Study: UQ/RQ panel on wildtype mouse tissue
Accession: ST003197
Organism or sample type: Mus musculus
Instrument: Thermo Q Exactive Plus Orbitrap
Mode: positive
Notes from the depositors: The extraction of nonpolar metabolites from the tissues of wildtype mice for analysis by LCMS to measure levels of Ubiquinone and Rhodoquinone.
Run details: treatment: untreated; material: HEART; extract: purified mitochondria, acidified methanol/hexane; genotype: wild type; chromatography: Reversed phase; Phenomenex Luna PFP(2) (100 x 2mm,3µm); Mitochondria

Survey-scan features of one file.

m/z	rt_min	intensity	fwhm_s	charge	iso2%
883.679	5.44	4.5e4	8	-	-
658.635	5.44	3.3e4	4	1	-
828.713	5.44	2.4e4	7	-	-
817.690	5.44	1.8e4	6	-	-
790.580	5.44	1.7e4	29	-	-
881.782	5.45	3.2e4	18	-	-
792.742	5.45	2.0e4	9	-	-
836.739	5.46	6.6e4	9	1	-
999.742	5.46	6.5e4	5	-	-
608.644	5.46	3.7e4	5	-	-
716.553	5.46	3.6e4	266	-	-
910.732	5.46	3.3e4	3	-	-
732.556	5.46	3.2e4	7	-	-
829.737	5.46	2.7e4	9	1	-
960.748	5.46	2.2e4	7	1	-
810.723	5.46	1.9e4	4	-	-
808.737	5.46	1.7e4	3	-	-
806.746	5.46	1.7e4	4	-	-
611.615	5.47	2.8e4	6	-	-
957.771	5.47	2.5e4	9	1	59
811.716	5.47	2.2e4	10	-	-
738.540	5.47	1.8e4	70	-	-
727.241	5.47	1.7e4	10	-	-
766.707	5.47	1.6e4	14	-	-
824.595	5.48	6.5e4	4	1	-
796.539	5.48	3.6e4	5	-	-
672.628	5.48	3.6e4	7	1	-
882.787	5.48	2.7e4	10	-	-
934.838	5.48	2.5e4	10	-	-
623.510	5.48	1.9e4	6	-	-
737.550	5.49	5.8e4	44	-	-
940.692	5.49	2.8e4	4	-	-
993.704	5.49	2.6e4	12	-	-
605.410	5.49	2.4e4	15	-	-
767.527	5.49	2.1e4	27	-	-
810.713	5.49	2.0e4	7	-	-
752.513	5.50	6.9e4	274	-	-
610.605	5.50	6.3e4	15	-	-
774.448	5.50	4.3e4	58	-	-
926.766	5.50	4.1e4	17	-	-
871.715	5.50	3.9e4	4	-	-
900.757	5.50	3.2e4	9	-	-
822.757	5.50	2.3e4	11	-	-
929.748	5.50	2.2e4	23	-	-
902.699	5.50	2.0e4	4	-	-
649.437	5.50	1.8e4	14	-	-
787.618	5.50	1.7e4	9	-	-
677.484	5.50	1.6e4	25	-	-
927.765	5.51	4.4e4	11	1	-
908.815	5.51	3.0e4	7	-	-
931.731	5.51	2.9e4	8	-	-
694.675	5.51	2.6e4	9	1	-
661.495	5.51	2.4e4	28	-	-
655.496	5.51	2.1e4	15	-	-
751.522	5.51	2.0e4	20	-	-
818.472	5.51	1.9e4	24	-	-
932.760	5.51	1.8e4	6	-	-
866.734	5.52	5.1e4	6	-	-
672.521	5.52	4.4e4	49	-	-
883.692	5.52	4.0e4	7	-	-
815.677	5.52	2.6e4	10	-	-
687.405	5.52	2.2e4	4	-	-
733.542	5.52	1.7e4	7	-	-
764.712	5.53	2.3e4	10	-	-
788.633	5.53	2.3e4	11	-	-
656.519	5.53	2.1e4	27	-	-
647.498	5.53	1.8e4	4	-	-
909.692	5.55	3.4e4	11	-	-
858.679	5.55	1.7e4	4	1	-
619.426	5.55	1.7e4	9	-	-
683.630	5.55	1.7e4	17	-	-
979.743	5.56	2.1e4	9	-	-
978.723	5.56	1.8e4	6	-	-
924.721	5.57	4.9e4	4	1	-
931.716	5.57	2.3e4	8	-	-
630.526	5.58	3.2e4	6	-	-
629.507	5.58	2.6e4	7	-	-
703.177	5.58	1.8e4	11	-	-
841.695	5.59	7.0e4	17	-	-
710.511	5.59	3.5e4	25	-	-
717.434	5.59	2.4e4	6	1	-
875.562	5.59	2.3e4	4	-	-
689.527	5.59	1.9e4	18	-	-
716.432	5.59	1.8e4	6	-	-
840.699	5.60	5.9e4	6	-	-
645.495	5.60	3.7e4	12	1	-
659.510	5.60	2.8e4	7	-	-
824.090	5.60	2.3e4	4	1	-
603.443	5.60	1.9e4	9	-	-
907.659	5.60	1.9e4	7	-	-
830.607	5.60	1.8e4	5	-	-
693.460	5.60	1.7e4	14	-	-
714.553	5.60	1.7e4	6	-	-
933.692	5.60	1.6e4	6	-	-
873.695	5.61	4.7e4	4	-	-
910.709	5.61	2.2e4	8	-	-
874.683	5.61	2.2e4	4	-	-
788.641	5.61	2.0e4	10	-	-
915.672	5.62	5.9e4	7	-	-
730.424	5.62	5.7e4	92	-	-
